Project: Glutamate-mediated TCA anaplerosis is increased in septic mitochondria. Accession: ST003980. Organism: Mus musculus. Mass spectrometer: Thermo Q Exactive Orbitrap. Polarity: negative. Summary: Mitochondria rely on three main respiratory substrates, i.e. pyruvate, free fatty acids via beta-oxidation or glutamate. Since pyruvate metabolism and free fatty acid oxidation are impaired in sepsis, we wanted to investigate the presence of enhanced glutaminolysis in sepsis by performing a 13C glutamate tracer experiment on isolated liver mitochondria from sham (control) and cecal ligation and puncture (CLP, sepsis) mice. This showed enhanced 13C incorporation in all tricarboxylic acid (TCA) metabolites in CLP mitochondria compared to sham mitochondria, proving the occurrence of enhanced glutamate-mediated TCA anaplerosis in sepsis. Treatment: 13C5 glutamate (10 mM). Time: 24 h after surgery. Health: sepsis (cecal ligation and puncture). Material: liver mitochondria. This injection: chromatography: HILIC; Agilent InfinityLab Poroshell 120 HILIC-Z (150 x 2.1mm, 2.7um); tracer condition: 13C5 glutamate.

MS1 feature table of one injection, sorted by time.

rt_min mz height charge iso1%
33.38 742.539 3.1e5 - -
33.38 869.607 2.9e5 - -
33.38 876.609 2.4e5 - -
33.39 695.486 2.2e5 - -
33.41 678.624 5.1e5 1 23
33.41 397.381 2.4e5 - -
33.43 87.045 4.3e6 - -
33.43 443.241 6.3e5 1 25
33.44 915.526 2.5e6 1 50
33.44 103.040 1.5e6 - -
33.44 526.461 4.3e5 - -
33.44 433.358 2.7e5 - -
33.45 671.268 2.8e5 1 41
33.46 214.072 9.9e5 - -
33.47 355.298 2.3e6 1 21
33.47 457.403 1.4e6 1 33
33.47 698.287 3.5e5 - -
33.47 333.206 3.1e5 - -
33.47 77.260 3.0e5 - -
33.48 681.297 2.6e5 1 37
33.48 711.307 2.3e5 - -
33.50 681.511 5.3e5 1 47
33.50 443.387 4.9e5 1 34
33.51 596.575 7.8e5 - -
33.51 415.251 3.8e5 - -
33.51 437.248 2.6e5 - -
33.51 401.292 2.3e5 - -
33.52 461.292 4.1e6 1 30
33.53 309.223 4.8e5 1 23
33.53 838.558 3.9e5 - -
33.56 281.241 5.4e5 - -
33.56 473.402 2.5e5 - -
33.57 345.284 1.9e6 1 21
33.57 597.579 3.5e5 - -
33.58 605.367 1.3e6 1 20
33.58 445.356 1.3e6 1 25
33.58 406.309 7.1e5 1 9
33.58 605.466 2.6e5 1 34
33.58 299.271 2.5e5 - -
33.60 840.574 1.7e6 1 52
33.60 285.223 2.6e5 1 21
33.61 437.293 2.0e6 1 26
33.61 554.348 1.2e6 - -
33.61 748.529 2.9e5 - -
33.62 529.465 5.7e5 1 44
33.62 528.477 2.3e5 - -
33.64 159.103 4.0e6 - -
33.64 405.306 3.3e6 - -
33.64 158.119 7.0e5 1 8
33.64 555.352 3.6e5 1 22
33.64 339.234 2.3e5 - -
33.65 604.364 3.9e6 - -
33.66 268.237 1.4e6 - -
33.66 349.237 3.5e5 - -
33.68 298.276 3.8e5 1 26
33.68 358.297 3.0e5 1 31
33.70 455.424 4.5e5 1 35
33.70 800.580 2.3e5 - -
33.71 389.248 5.0e5 1 38
33.72 399.277 2.9e5 1 23
33.72 114.093 2.3e5 - -
33.73 331.268 1.7e6 - -
33.73 405.224 2.5e5 - -
33.77 214.182 1.6e6 - -
33.78 480.311 1.1e6 1 26
33.80 478.296 1.3e6 - -
33.80 332.272 3.2e5 - -
33.80 215.185 2.4e5 - -
33.82 491.361 2.3e5 - -
33.84 479.299 3.3e5 1 18
33.88 660.350 3.7e5 - -
33.90 123.012 2.2e5 - -
33.94 459.329 2.7e5 1 34
33.95 463.308 2.5e6 1 30
33.95 439.264 3.1e5 - -
33.97 506.327 2.2e5 - -
34.02 200.946 4.1e5 - -
34.03 580.364 3.5e6 1 30
34.03 113.022 1.7e6 - -
34.03 452.280 1.5e6 1 24
34.03 96.960 1.5e6 - -
34.03 301.218 3.5e5 1 23
34.03 337.237 3.3e5 - -
34.03 662.366 2.9e5 - -
34.04 251.052 3.3e5 - -
34.04 249.034 2.2e5 - -
34.05 235.018 3.9e5 - -
34.08 241.107 1.1e6 1 12
34.08 296.185 2.3e5 - -
34.10 289.026 2.2e5 - -
34.11 169.049 1.3e6 1 8
34.11 277.029 8.3e5 - -
34.11 365.269 5.4e5 1 20
34.11 246.982 5.0e5 - -
34.11 282.949 3.8e5 - -
34.11 275.011 3.2e5 - -
34.12 329.250 1.3e6 1 25
34.12 181.010 7.9e5 - -
34.12 99.007 4.0e5 - -
34.12 373.048 3.7e5 - -
34.12 357.014 2.6e5 - -
34.12 227.091 2.4e5 - -
34.13 157.012 3.2e5 - -
34.13 447.272 2.4e5 - -
34.13 323.110 2.3e5 - -
34.13 364.953 2.2e5 - -
34.14 185.044 5.9e5 - -
34.14 116.973 4.4e5 - -
34.14 411.253 2.3e5 1 29
34.14 526.461 2.2e5 1 40
34.15 263.013 2.0e6 1 7
34.15 303.006 1.1e6 1 8
34.15 317.022 9.2e5 1 9
34.15 328.985 2.9e5 - -
34.15 342.998 2.7e5 - -
34.15 248.998 2.4e5 - -
34.15 385.009 1.4e6 1 8
34.15 399.025 5.2e5 1 10
34.15 346.020 4.7e5 - -
34.15 143.992 4.6e5 - -
34.16 443.015 2.9e5 - -
34.17 583.024 2.6e5 - -
34.18 467.013 6.7e5 1 12
34.18 455.052 3.3e5 - -
34.18 665.026 2.6e5 - -
34.18 410.989 2.2e5 - -
34.19 441.036 5.2e5 - -
34.19 525.019 4.1e5 1 13
34.19 607.022 2.6e5 - -
34.20 359.032 6.9e5 - -
34.21 331.001 5.9e5 - -
34.21 747.028 2.8e5 - -
34.22 495.008 3.2e5 - -
34.23 551.012 4.2e5 1 17
34.24 345.017 5.1e6 - -
34.24 427.020 4.3e6 - -
34.24 415.059 8.6e5 - -
34.24 413.005 5.3e5 - -
34.24 347.012 4.9e5 - -
34.24 429.016 4.8e5 - -
34.24 141.014 4.2e5 - -
34.24 523.039 3.1e5 - -
34.24 549.016 3.0e5 - -
34.24 633.015 2.5e5 - -
34.24 691.019 2.4e5 - -
34.24 595.060 2.2e5 - -
34.26 143.021 4.9e5 - -
34.26 485.026 4.6e5 - -
34.28 509.024 2.6e6 1 14
34.28 731.033 1.0e6 1 24
34.28 567.029 1.0e6 1 16
34.28 497.062 7.4e5 - -
34.28 673.029 7.0e5 - -
34.28 333.055 6.6e5 - -
34.28 428.024 4.9e5 - -
34.28 574.995 2.5e5 - -
34.29 895.035 5.1e5 1 27
34.29 307.028 2.6e5 - -
34.29 829.029 2.6e5 1 25
34.30 591.027 1.4e6 1 17
34.30 921.028 3.1e5 - -
34.30 755.030 2.7e5 - -
34.32 797.040 1.8e6 1 24
34.32 649.031 9.5e5 - -
34.32 813.035 8.0e5 1 26
34.32 716.042 7.9e5 - -
34.32 619.021 6.3e5 - -
34.32 579.066 5.6e5 - -
34.32 757.026 5.4e5 - -
34.32 701.023 5.4e5 1 21
34.32 661.068 4.9e5 1 21
34.32 977.036 3.6e5 1 31
34.32 743.069 3.2e5 1 28
34.32 880.045 3.0e5 1 30
34.32 656.998 2.6e5 1 23
34.33 373.012 1.5e6 - -
34.33 455.015 1.2e6 - -
34.36 633.037 5.0e6 1 18
34.36 879.041 1.1e6 - -
34.36 961.042 7.4e5 1 22
34.36 783.025 2.5e5 1 25
34.36 717.043 2.2e5 - -
34.37 715.039 3.7e6 - -
34.37 593.022 1.1e6 - -
34.37 675.024 9.5e5 - -
34.37 537.019 9.1e5 1 16
34.37 389.032 4.4e5 1 13
34.37 839.027 4.1e5 - -
34.41 1043.042 2.5e5 - -
34.50 444.986 2.3e5 - -
34.51 291.008 1.0e6 - -
34.51 362.983 3.0e5 - -
34.56 209.005 4.4e5 - -
34.63 649.011 2.7e5 - -
34.66 567.008 3.8e5 - -
34.67 485.005 6.3e5 1 15
34.69 320.998 3.9e5 1 10
34.70 403.002 7.2e5 - -
34.77 127.002 2.0e6 - -
34.77 156.991 5.5e5 - -
